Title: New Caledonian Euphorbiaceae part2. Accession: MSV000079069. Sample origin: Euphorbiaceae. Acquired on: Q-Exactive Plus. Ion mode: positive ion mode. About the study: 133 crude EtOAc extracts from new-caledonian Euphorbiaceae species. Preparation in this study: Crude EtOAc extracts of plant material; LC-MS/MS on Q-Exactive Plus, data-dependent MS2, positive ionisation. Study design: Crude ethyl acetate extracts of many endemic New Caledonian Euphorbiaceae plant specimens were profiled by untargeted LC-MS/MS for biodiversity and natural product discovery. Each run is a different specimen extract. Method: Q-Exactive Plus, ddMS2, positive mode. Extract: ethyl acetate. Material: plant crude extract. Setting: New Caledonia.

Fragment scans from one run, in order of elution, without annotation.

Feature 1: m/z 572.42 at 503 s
+++ [>25%] at m/z 572.421.
+ [<5%] at m/z 89.060, 287.146.

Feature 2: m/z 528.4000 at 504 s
+++ [>25%] at m/z 528.395.
+ [<5%] at m/z 64.049, 81.070, 89.060, 95.086, 243.120.

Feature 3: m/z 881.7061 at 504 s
+++ [>25%] at m/z 881.695.
+ [<5%] at m/z 81.070, 597.434.

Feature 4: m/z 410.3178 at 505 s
+++ [>25%] at m/z 81.070, 95.086, 151.075, 191.107.
++ [5-25%] at m/z 67.055, 69.070, 93.070, 107.086, 109.101, 119.086, 121.101, 123.117, 135.117, 147.117, 149.133, 150.068, 152.081, 163.076, 165.091, 177.091, 189.091, 203.107, 205.123, 206.130, 217.122.
+ [<5%] at m/z 105.070, 133.101, 137.133, 161.132, 175.148.

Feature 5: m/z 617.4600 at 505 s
+++ [>25%] at m/z 617.458.
+ [<5%] at m/z 81.070, 93.070, 95.086, 107.086, 109.101, 121.101, 135.116, 161.133.

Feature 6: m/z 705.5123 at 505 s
+++ [>25%] at m/z 705.511.
+ [<5%] at m/z 81.071, 95.086, 333.204, 645.468.

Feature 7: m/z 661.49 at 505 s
+++ [>25%] at m/z 661.485.
+ [<5%] at m/z 81.070, 89.060, 95.086, 107.086, 109.102, 119.086.

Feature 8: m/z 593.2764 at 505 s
+++ [>25%] at m/z 503.244, 549.286.
++ [5-25%] at m/z 311.294, 420.230, 504.247, 550.289, 565.282.
+ [<5%] at m/z 421.238.

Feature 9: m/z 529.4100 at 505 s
+++ [>25%] at m/z 529.406.
+ [<5%] at m/z 81.070, 95.086, 107.086, 109.102.

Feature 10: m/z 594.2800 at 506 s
+++ [>25%] at m/z 503.244, 504.247, 549.286.
++ [5-25%] at m/z 311.294, 420.230, 421.237, 505.246, 550.289, 565.283.
+ [<5%] at m/z 488.220.

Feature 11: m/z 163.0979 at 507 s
+++ [>25%] at m/z 54.035, 81.045, 122.071, 136.087, 163.098.
++ [5-25%] at m/z 95.061, 97.076, 107.086, 113.964, 120.056, 121.064, 121.076, 123.079, 140.082.
+ [<5%] at m/z 82.053, 146.071.

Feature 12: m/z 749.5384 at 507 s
+++ [>25%] at m/z 749.533.
+ [<5%] at m/z 81.070, 87.092, 93.070, 95.086, 107.086, 121.102, 133.101, 297.027, 689.507.

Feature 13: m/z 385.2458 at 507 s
+++ [>25%] at m/z 102.012, 160.995, 273.120, 385.246.
++ [5-25%] at m/z 118.973, 274.123.
+ [<5%] at m/z 57.071, 71.086.

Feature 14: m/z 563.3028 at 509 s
+++ [>25%] at m/z 563.302.
++ [5-25%] at m/z 434.248, 435.254, 447.216, 461.233, 462.236, 507.277, 517.262, 534.263, 535.300.
+ [<5%] at m/z 433.196, 436.257, 448.220, 448.265, 473.235, 489.266, 506.234, 518.264, 520.283, 536.303, 548.281.

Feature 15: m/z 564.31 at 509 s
+++ [>25%] at m/z 435.254, 535.273, 564.305.
++ [5-25%] at m/z 433.196, 434.253, 436.257, 447.215, 448.214, 461.232, 462.236, 507.277, 508.278, 517.259, 518.263, 534.262, 536.301.
+ [<5%] at m/z 63.939, 434.204, 448.268, 463.234, 489.266, 490.269, 537.288.

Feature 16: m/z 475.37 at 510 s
+++ [>25%] at m/z 150.068, 151.075, 191.107.
++ [5-25%] at m/z 152.079, 163.075, 192.110, 414.349, 432.360.
+ [<5%] at m/z 95.086, 122.073, 175.075, 177.091, 415.352.

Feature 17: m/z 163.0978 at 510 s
+++ [>25%] at m/z 54.035, 81.045, 122.072, 136.087, 163.098.
++ [5-25%] at m/z 95.061, 107.086, 121.064, 121.076, 123.080, 140.082.
+ [<5%] at m/z 97.077, 120.056, 146.071.

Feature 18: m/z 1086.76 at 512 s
+++ [>25%] at m/z 1085.756, 1086.759.

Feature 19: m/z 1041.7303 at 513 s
+++ [>25%] at m/z 1041.731.

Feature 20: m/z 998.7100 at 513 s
+++ [>25%] at m/z 997.701, 998.705.

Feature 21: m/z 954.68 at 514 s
+++ [>25%] at m/z 953.675, 954.678.
+ [<5%] at m/z 953.273.

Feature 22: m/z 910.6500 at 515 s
+++ [>25%] at m/z 909.649, 910.652.

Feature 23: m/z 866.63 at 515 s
+++ [>25%] at m/z 865.622, 866.625.

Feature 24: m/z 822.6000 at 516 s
+++ [>25%] at m/z 821.597, 822.601.

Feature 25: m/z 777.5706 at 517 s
+++ [>25%] at m/z 777.570.

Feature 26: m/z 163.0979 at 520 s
+++ [>25%] at m/z 54.035, 81.045, 122.071, 136.087, 163.098.
++ [5-25%] at m/z 95.061, 121.064, 123.079, 140.082.
+ [<5%] at m/z 97.076, 107.086, 113.964, 120.056, 121.076, 146.071.

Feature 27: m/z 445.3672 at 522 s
+++ [>25%] at m/z 57.071, 69.070, 71.086, 81.070, 83.086, 95.086, 97.101, 107.086, 109.101, 139.075, 165.091.
++ [5-25%] at m/z 55.055, 67.055, 85.102, 93.070, 97.065, 111.080, 111.117, 121.101, 123.080, 123.117, 135.117, 137.060, 149.096, 149.132, 151.075, 163.148, 164.070, 164.083, 165.055, 177.163, 203.106, 217.122, 307.299.

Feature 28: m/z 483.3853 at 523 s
+++ [>25%] at m/z 81.070, 95.086, 107.086, 109.101, 119.086, 121.101, 123.117, 133.101, 135.117, 137.132, 149.096, 149.132, 161.132, 175.148, 177.164, 189.164, 191.179, 215.179, 233.190, 277.180, 287.237.
++ [5-25%] at m/z 69.070, 83.050, 89.060, 93.070, 111.117, 123.081, 135.081, 147.117, 159.117, 163.148, 173.132, 187.148, 205.195, 231.175, 423.362.

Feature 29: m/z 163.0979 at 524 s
+++ [>25%] at m/z 54.035, 81.045, 122.071, 136.087, 163.098.
++ [5-25%] at m/z 95.061, 97.076, 121.064, 121.076, 123.080.
+ [<5%] at m/z 120.056, 140.082, 146.071.

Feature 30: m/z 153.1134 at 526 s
+++ [>25%] at m/z 111.092, 112.087, 136.087, 153.113.
++ [5-25%] at m/z 59.061, 63.942, 68.050, 70.066, 71.061, 85.077, 95.061, 97.076, 109.076, 110.072, 111.080.
+ [<5%] at m/z 56.050, 58.066, 69.045, 83.061, 94.066, 122.072, 126.103, 135.092.

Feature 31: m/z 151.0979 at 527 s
+++ [>25%] at m/z 110.072, 111.079, 151.098.
++ [5-25%] at m/z 67.030, 68.050, 69.045, 82.066, 83.061, 84.056, 109.076, 110.083, 122.071, 124.087, 134.071.
+ [<5%] at m/z 56.050, 68.033, 81.045, 93.045, 95.061, 97.076, 107.061, 109.066, 123.092, 135.092.

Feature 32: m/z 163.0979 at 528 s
+++ [>25%] at m/z 54.035, 81.045, 122.072, 136.087, 163.098.
++ [5-25%] at m/z 95.061, 113.964, 121.064, 121.076, 123.080, 140.082, 146.071.
+ [<5%] at m/z 82.053, 97.077, 131.049.

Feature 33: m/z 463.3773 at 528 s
+++ [>25%] at m/z 57.071, 69.070, 71.050, 71.086, 81.070, 83.086, 85.102, 89.060, 95.086, 97.101, 109.101, 111.117, 125.060, 127.039, 137.060, 167.070.
++ [5-25%] at m/z 55.055, 67.055, 93.070, 99.044, 107.086, 119.086, 121.101, 123.117, 133.086, 133.101, 139.075, 147.043, 159.117, 161.096, 161.132, 165.091, 175.111, 177.091, 179.070, 312.298.

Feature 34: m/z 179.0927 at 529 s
+++ [>25%] at m/z 56.014, 95.061, 137.082.
++ [5-25%] at m/z 64.062, 68.050, 97.040, 97.076, 110.071, 120.056, 136.087, 138.102, 162.102, 179.093.
+ [<5%] at m/z 96.056, 109.076, 112.087, 161.082.

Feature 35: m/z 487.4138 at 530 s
+++ [>25%] at m/z 57.070, 69.070, 81.070, 83.086, 95.086, 107.085, 109.101, 119.086, 121.101, 123.117, 133.101, 135.117, 137.133, 147.117, 149.132, 163.148.
++ [5-25%] at m/z 67.055, 71.086, 79.055, 93.070, 97.101, 105.071, 107.117, 127.112, 145.101, 161.132, 165.091, 173.132, 175.148, 189.163, 203.179, 215.180, 229.196, 285.257, 322.128.

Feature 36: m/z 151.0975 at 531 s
+++ [>25%] at m/z 110.071, 111.079, 151.097.
++ [5-25%] at m/z 67.029, 68.050, 69.045, 82.065, 83.061, 84.056, 109.076, 110.083, 124.087, 134.071.
+ [<5%] at m/z 58.066, 81.045, 93.045, 95.060, 95.086, 97.076, 107.060, 122.071, 123.091, 135.091.

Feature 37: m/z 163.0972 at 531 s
+++ [>25%] at m/z 54.034, 81.045, 122.071, 136.086, 163.097.
++ [5-25%] at m/z 95.060, 113.963, 121.064, 121.076, 123.079, 140.081.
+ [<5%] at m/z 97.076, 120.055, 146.071.

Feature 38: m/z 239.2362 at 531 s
+++ [>25%] at m/z 57.070, 67.055, 69.070, 71.086, 81.070, 83.086, 95.086.
++ [5-25%] at m/z 55.055, 85.065, 85.101, 89.060, 97.101, 109.101, 123.116.
+ [<5%] at m/z 96.089.

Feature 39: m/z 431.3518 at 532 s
+++ [>25%] at m/z 57.071, 69.070, 71.086, 83.086, 167.070.
++ [5-25%] at m/z 55.055, 81.070, 85.102, 95.086, 97.101, 111.117, 151.075, 165.091, 168.073, 177.091, 179.070, 189.090.
+ [<5%] at m/z 161.096, 203.106, 207.101.

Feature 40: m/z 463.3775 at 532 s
+++ [>25%] at m/z 57.071, 69.070, 71.086, 83.086, 137.060, 139.075, 165.054, 177.091, 179.070, 445.367.
++ [5-25%] at m/z 55.055, 81.070, 85.102, 89.060, 93.070, 95.086, 97.101, 107.086, 109.101, 111.117, 121.101, 125.060, 149.096, 151.075, 153.091, 165.091, 167.070, 175.111, 178.094, 181.086, 189.127, 193.086, 203.106, 399.361, 403.357, 417.373.
